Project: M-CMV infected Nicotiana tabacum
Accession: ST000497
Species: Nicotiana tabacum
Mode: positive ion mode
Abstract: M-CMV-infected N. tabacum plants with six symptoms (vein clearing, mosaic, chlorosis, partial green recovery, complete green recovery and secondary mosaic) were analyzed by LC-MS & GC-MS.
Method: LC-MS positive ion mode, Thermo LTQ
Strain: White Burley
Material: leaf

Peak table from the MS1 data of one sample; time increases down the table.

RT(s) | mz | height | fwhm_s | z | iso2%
284 | 233.2 | 1.4e4 | 6 | - | -
284 | 365.4 | 1.3e4 | 4 | - | -
284 | 436.4 | 1.3e4 | 4 | - | -
284 | 953.5 | 1.1e4 | 2 | - | -
284 | 540.3 | 1.1e4 | 3 | - | -
285 | 337.4 | 2.3e4 | 2 | - | -
285 | 332.2 | 2.0e4 | 4 | - | -
285 | 688.4 | 1.4e4 | 3 | 1 | -
285 | 237.1 | 1.1e4 | 12 | - | -
285 | 287.1 | 3.5e4 | 8 | - | -
285 | 152.1 | 2.0e4 | 9 | - | -
285 | 816.4 | 1.6e4 | 2 | - | -
285 | 998.2 | 1.1e4 | 4 | - | -
286 | 213.2 | 5.2e4 | 2 | - | -
286 | 390.5 | 2.3e4 | 6 | - | -
286 | 822.7 | 1.4e4 | 3 | - | -
286 | 527.5 | 1.2e4 | 3 | - | -
286 | 908.1 | 1.1e4 | 6 | - | -
286 | 200.1 | 4.2e4 | 6 | - | -
286 | 296.1 | 2.4e4 | 4 | - | -
286 | 794.5 | 1.7e4 | 4 | - | -
286 | 447.3 | 1.5e4 | 2 | - | -
287 | 340.5 | 3.6e4 | 2 | 1 | -
287 | 691.5 | 2.0e4 | 6 | - | -
287 | 296.5 | 1.5e4 | 2 | - | -
287 | 566.7 | 1.3e4 | 4 | - | -
287 | 479.4 | 2.9e4 | 3 | - | -
287 | 384.5 | 2.1e4 | 2 | - | -
288 | 422.3 | 4.0e4 | 2 | 1 | -
288 | 427.4 | 3.9e4 | 2 | 1 | -
288 | 406.6 | 3.9e4 | 2 | - | -
288 | 345.6 | 2.3e4 | 2 | - | -
288 | 421.3 | 2.2e4 | 3 | - | -
288 | 416.0 | 1.9e4 | 2 | - | -
288 | 300.3 | 1.6e4 | 10 | - | -
288 | 957.2 | 1.2e4 | 4 | - | -
288 | 272.4 | 3.1e4 | 2 | - | -
289 | 361.4 | 3.8e4 | 4 | - | -
289 | 441.4 | 1.6e4 | 3 | - | -
289 | 938.9 | 1.5e4 | 2 | - | -
289 | 381.4 | 1.4e4 | 9 | - | -
289 | 527.6 | 1.3e4 | 5 | - | -
289 | 717.7 | 1.3e4 | 3 | - | -
289 | 385.3 | 3.5e4 | 3 | - | -
289 | 356.1 | 2.1e4 | 3 | - | -
289 | 506.5 | 1.5e4 | 4 | - | -
290 | 713.4 | 5.7e4 | 2 | - | -
290 | 373.4 | 3.8e4 | 3 | 1 | -
290 | 822.2 | 3.0e4 | 2 | - | -
290 | 732.5 | 3.0e4 | 2 | 1 | -
290 | 307.4 | 2.9e4 | 2 | - | -
290 | 677.3 | 2.8e4 | 3 | - | -
290 | 695.6 | 2.8e4 | 2 | 1 | -
290 | 672.3 | 2.8e4 | 3 | - | -
290 | 393.2 | 2.7e4 | 2 | - | -
290 | 325.2 | 2.5e4 | 2 | - | -
290 | 454.2 | 2.2e4 | 2 | - | -
290 | 413.4 | 1.7e4 | 25 | - | -
290 | 715.4 | 1.5e4 | 2 | - | -
290 | 722.4 | 1.5e4 | 2 | - | -
290 | 626.1 | 1.5e4 | 3 | - | -
290 | 383.3 | 1.3e4 | 3 | - | -
290 | 716.5 | 1.3e4 | 2 | - | -
290 | 508.5 | 1.3e4 | 4 | - | -
290 | 459.5 | 1.3e4 | 8 | 1 | -
290 | 404.2 | 1.3e4 | 1 | - | -
290 | 382.2 | 1.2e4 | 2 | - | -
290 | 638.7 | 1.2e4 | 3 | - | -
290 | 706.6 | 1.1e4 | 2 | - | -
290 | 310.4 | 5.9e4 | 3 | - | -
290 | 212.4 | 2.9e4 | 2 | - | -
290 | 387.3 | 1.9e4 | 2 | - | -
290 | 676.8 | 1.2e4 | 2 | - | -
290 | 367.4 | 1.2e4 | 3 | - | -
290 | 754.4 | 1.2e4 | 1 | - | -
290 | 724.5 | 1.2e4 | 3 | - | -
290 | 453.5 | 1.2e4 | 4 | - | -
290 | 558.6 | 1.1e4 | 3 | - | -
290 | 594.4 | 1.9e4 | 4 | - | -
290 | 907.5 | 1.8e4 | 3 | - | -
290 | 616.4 | 1.4e4 | 2 | - | -
290 | 315.4 | 1.3e4 | 2 | - | -
290 | 504.3 | 1.3e4 | 5 | - | -
290 | 819.0 | 1.2e4 | 3 | - | -
290 | 628.4 | 1.1e4 | 3 | - | -
290 | 412.3 | 1.1e4 | 4 | - | -
291 | 505.5 | 2.3e4 | 3 | - | -
291 | 504.6 | 2.1e4 | 3 | - | -
291 | 917.6 | 1.3e4 | 3 | - | -
291 | 500.4 | 1.2e4 | 2 | - | -
291 | 440.8 | 1.2e4 | 2 | - | -
291 | 760.7 | 1.1e4 | 3 | - | -
291 | 971.5 | 1.1e4 | 3 | - | -
291 | 268.3 | 5.3e4 | 2 | 1 | -
291 | 429.3 | 4.6e4 | 2 | - | -
291 | 514.5 | 2.4e4 | 3 | 1 | -
291 | 430.4 | 2.2e4 | 2 | 1 | -
291 | 435.5 | 1.9e4 | 2 | - | -
291 | 436.3 | 1.8e4 | 3 | - | -
291 | 595.5 | 1.6e4 | 4 | - | -
291 | 428.6 | 1.3e4 | 2 | - | -
291 | 333.6 | 1.2e4 | 2 | - | -
292 | 464.1 | 4.3e4 | 2 | 1 | -
292 | 259.1 | 1.3e4 | 2 | - | -
292 | 236.1 | 1.2e4 | 3 | - | -
292 | 185.2 | 3.7e4 | 41 | - | -
292 | 469.4 | 1.6e4 | 1 | - | -
292 | 341.2 | 1.3e4 | 3 | - | -
292 | 445.4 | 1.2e4 | 5 | - | -
292 | 392.2 | 1.4e4 | 5 | - | -
292 | 336.5 | 1.1e4 | 3 | - | -
293 | 363.4 | 3.0e4 | 3 | 1 | -
293 | 173.1 | 2.6e4 | 6 | - | -
293 | 235.1 | 2.2e4 | 8 | - | -
293 | 455.4 | 1.9e4 | 3 | - | -
293 | 854.2 | 1.2e4 | 3 | - | -
293 | 250.2 | 5.2e4 | 3 | - | -
293 | 329.4 | 2.6e4 | 3 | - | -
293 | 540.9 | 2.4e4 | 3 | - | -
293 | 509.4 | 1.4e4 | 4 | - | -
293 | 575.9 | 1.2e4 | 4 | - | -
293 | 927.0 | 1.2e4 | 5 | - | -
293 | 440.3 | 1.1e4 | 5 | - | -
293 | 793.9 | 1.1e4 | 4 | - | -
294 | 970.7 | 1.4e4 | 3 | - | -
294 | 521.4 | 1.4e4 | 5 | - | -
294 | 243.3 | 1.1e4 | 4 | - | -
294 | 331.3 | 3.2e4 | 2 | - | -
294 | 731.6 | 2.5e4 | 4 | 1 | -
294 | 583.5 | 1.4e4 | 3 | - | -
294 | 581.6 | 1.3e4 | 4 | - | -
294 | 993.2 | 1.2e4 | 3 | - | -
295 | 332.4 | 4.6e4 | 2 | - | -
295 | 726.4 | 2.1e4 | 5 | 1 | -
295 | 94.1 | 1.8e4 | 31 | - | -
295 | 587.4 | 1.6e4 | 6 | - | -
295 | 394.3 | 1.1e4 | 8 | - | -
295 | 253.3 | 1.1e4 | 4 | - | -
295 | 588.3 | 1.1e4 | 6 | - | -
295 | 322.2 | 4.7e4 | 2 | - | -
295 | 86.2 | 3.6e4 | 2 | - | -
295 | 179.3 | 2.2e4 | 4 | - | -
295 | 321.4 | 2.1e4 | 3 | - | -
295 | 323.2 | 1.9e4 | 2 | - | -
295 | 270.3 | 1.3e4 | 32 | - | -
296 | 223.2 | 4.3e4 | 2 | 1 | -
296 | 340.2 | 3.3e4 | 2 | - | -
296 | 864.6 | 1.6e4 | 2 | - | -
296 | 666.7 | 1.4e4 | 3 | - | -
296 | 522.5 | 1.4e4 | 6 | - | -
296 | 614.2 | 1.3e4 | 3 | - | -
296 | 193.2 | 1.3e4 | 4 | - | -
296 | 461.7 | 1.2e4 | 6 | - | -
296 | 541.5 | 1.2e4 | 9 | - | -
296 | 866.5 | 1.6e4 | 3 | - | -
296 | 319.3 | 1.6e4 | 4 | - | -
297 | 197.2 | 5.6e4 | 4 | - | -
297 | 195.1 | 5.0e4 | 3 | - | -
297 | 529.5 | 5.0e4 | 5 | 1 | 16
297 | 377.4 | 3.1e4 | 4 | 1 | -
297 | 387.2 | 3.1e4 | 3 | - | -
297 | 452.3 | 2.4e4 | 2 | - | -
297 | 443.3 | 1.8e4 | 2 | - | -
297 | 519.3 | 1.5e4 | 5 | - | -
297 | 761.7 | 1.2e4 | 5 | - | -
297 | 162.1 | 1.2e4 | 13 | - | -
297 | 727.6 | 3.5e4 | 3 | 1 | 24
297 | 418.3 | 2.4e4 | 2 | - | -
297 | 607.5 | 1.7e4 | 4 | - | -
297 | 717.2 | 1.6e4 | 3 | - | -
297 | 714.7 | 1.6e4 | 3 | - | -
297 | 631.0 | 1.6e4 | 3 | - | -
297 | 420.6 | 1.5e4 | 3 | - | -
297 | 725.6 | 1.3e4 | 8 | - | -
297 | 699.8 | 1.2e4 | 3 | - | -
297 | 469.5 | 1.1e4 | 3 | - | -
297 | 721.9 | 1.1e4 | 4 | - | -
297 | 739.6 | 5.6e4 | 2 | 1 | -
297 | 375.4 | 5.3e4 | 3 | - | -
297 | 660.7 | 4.3e4 | 1 | - | -
297 | 738.8 | 3.9e4 | 2 | - | -
297 | 661.8 | 3.4e4 | 3 | - | -
297 | 676.7 | 2.2e4 | 2 | - | -
297 | 681.1 | 2.2e4 | 1 | - | -
297 | 742.7 | 2.1e4 | 3 | - | -
297 | 417.3 | 2.1e4 | 2 | - | -
297 | 415.4 | 2.0e4 | 2 | - | -
297 | 717.6 | 1.9e4 | 4 | - | -
297 | 416.3 | 1.8e4 | 3 | - | -
297 | 733.8 | 1.7e4 | 5 | - | -
297 | 875.6 | 1.7e4 | 2 | 1 | -
297 | 715.3 | 1.6e4 | 2 | - | -
297 | 736.5 | 1.6e4 | 3 | 1 | -
297 | 446.3 | 1.3e4 | 2 | - | -
297 | 745.4 | 1.2e4 | 3 | - | -
297 | 624.9 | 1.2e4 | 2 | - | -
298 | 372.2 | 4.9e4 | 3 | - | -
298 | 403.4 | 4.2e4 | 2 | - | -
298 | 450.3 | 3.1e4 | 3 | - | -
298 | 455.4 | 2.8e4 | 4 | - | -
